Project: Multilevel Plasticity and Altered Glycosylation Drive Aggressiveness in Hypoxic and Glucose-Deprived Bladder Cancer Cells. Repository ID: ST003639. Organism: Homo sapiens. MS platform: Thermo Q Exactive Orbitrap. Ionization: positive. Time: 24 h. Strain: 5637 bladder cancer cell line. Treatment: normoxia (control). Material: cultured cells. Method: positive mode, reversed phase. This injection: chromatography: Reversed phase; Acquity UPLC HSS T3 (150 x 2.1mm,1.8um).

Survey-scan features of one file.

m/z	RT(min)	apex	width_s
424.3629	9.07	5.2e4	16
174.0665	9.07	5.0e4	17
228.2321	9.09	2.5e5	7
336.3104	9.09	1.2e5	15
319.2839	9.09	5.6e4	19
380.3371	9.09	5.1e4	20
195.1378	9.09	4.5e4	11
436.3547	9.11	1.6e5	18
136.0048	9.11	8.9e4	26
275.2580	9.11	6.4e4	27
378.2660	9.14	2.4e5	11
149.0730	9.14	1.1e5	12
546.3994	9.14	8.1e4	5
400.2710	9.14	5.8e4	19
383.2222	9.14	5.8e4	5
319.1515	9.14	5.4e4	21
151.0753	9.14	4.7e4	24
83.0862	9.14	4.7e4	22
101.0795	9.14	4.5e4	37
149.0183	9.16	1.4e5	23
249.1847	9.16	5.8e4	25
114.0877	9.16	4.0e4	9
247.2265	9.16	3.9e4	5
745.5547	9.18	6.0e4	22
185.1147	9.18	5.7e4	65
370.2949	9.20	1.5e5	8
148.9764	9.20	9.8e4	26
369.1248	9.20	9.3e4	11
414.3210	9.20	8.9e4	5
558.5019	9.20	4.6e4	11
368.2195	9.23	2.0e5	5
326.2686	9.23	1.5e5	9
331.2239	9.23	1.0e5	7
546.3526	9.23	6.7e4	5
165.1129	9.23	6.1e4	18
186.1853	9.23	4.5e4	20
525.5227	9.23	4.2e4	11
153.0909	9.25	3.0e5	7
299.2578	9.25	1.1e5	14
157.0834	9.25	9.0e4	82
139.0753	9.25	4.7e4	53
114.0958	9.25	4.1e4	36
533.4538	9.27	6.1e4	14
300.2531	9.27	3.9e4	5
200.2008	9.29	4.5e4	14
90.0919	9.32	6.7e4	93
164.1263	9.32	5.8e4	65
247.2056	9.32	5.5e4	7
538.1625	9.32	5.4e4	51
539.5388	9.32	4.1e4	9
291.2315	9.34	1.2e5	8
305.2471	9.36	8.3e4	26
716.5206	9.36	4.6e4	34
193.1430	9.36	4.5e4	30
174.0663	9.36	4.2e4	12
322.2737	9.38	1.0e5	5
136.0382	9.38	7.8e4	8
138.0912	9.38	7.5e4	91
157.1047	9.38	5.2e4	68
149.1173	9.41	6.8e4	95
114.1241	9.41	4.8e4	39
174.0919	9.43	7.9e4	87
135.9806	9.45	1.0e5	26
87.0447	9.45	4.5e4	20
692.5569	9.45	4.1e4	9
675.5417	9.47	1.2e5	62
424.0965	9.47	9.0e4	8
249.1848	9.47	4.5e4	19
469.4593	9.47	4.2e4	31
195.1018	9.47	3.7e4	7
172.1155	9.50	2.1e5	9
383.0702	9.50	1.3e5	8
725.5560	9.50	5.9e4	51
425.2141	9.52	2.0e5	5
177.1023	9.52	5.9e4	80
558.5027	9.52	4.6e4	14
293.2472	9.54	3.0e5	12
600.4671	9.57	1.0e5	5
754.5337	9.57	8.0e4	80
168.1383	9.57	4.9e4	37
471.4751	9.57	4.6e4	16
149.1325	9.57	4.4e4	20
189.1101	9.57	4.2e4	19
462.4091	9.57	4.1e4	18
565.5535	9.57	4.1e4	18
136.0304	9.57	3.8e4	7
315.2293	9.57	3.8e4	8
336.3256	9.59	2.0e5	7
289.2371	9.59	1.8e5	4
556.4412	9.59	1.4e5	5
523.5071	9.59	4.7e4	24
505.4597	9.59	4.2e4	11
228.2321	9.61	2.9e5	8
263.2368	9.61	1.2e5	8
128.1435	9.61	4.6e4	28
539.5395	9.61	4.3e4	11
512.4150	9.63	1.9e5	5
570.4568	9.63	1.4e5	45
311.2560	9.63	4.5e4	18
468.3893	9.66	2.4e5	7
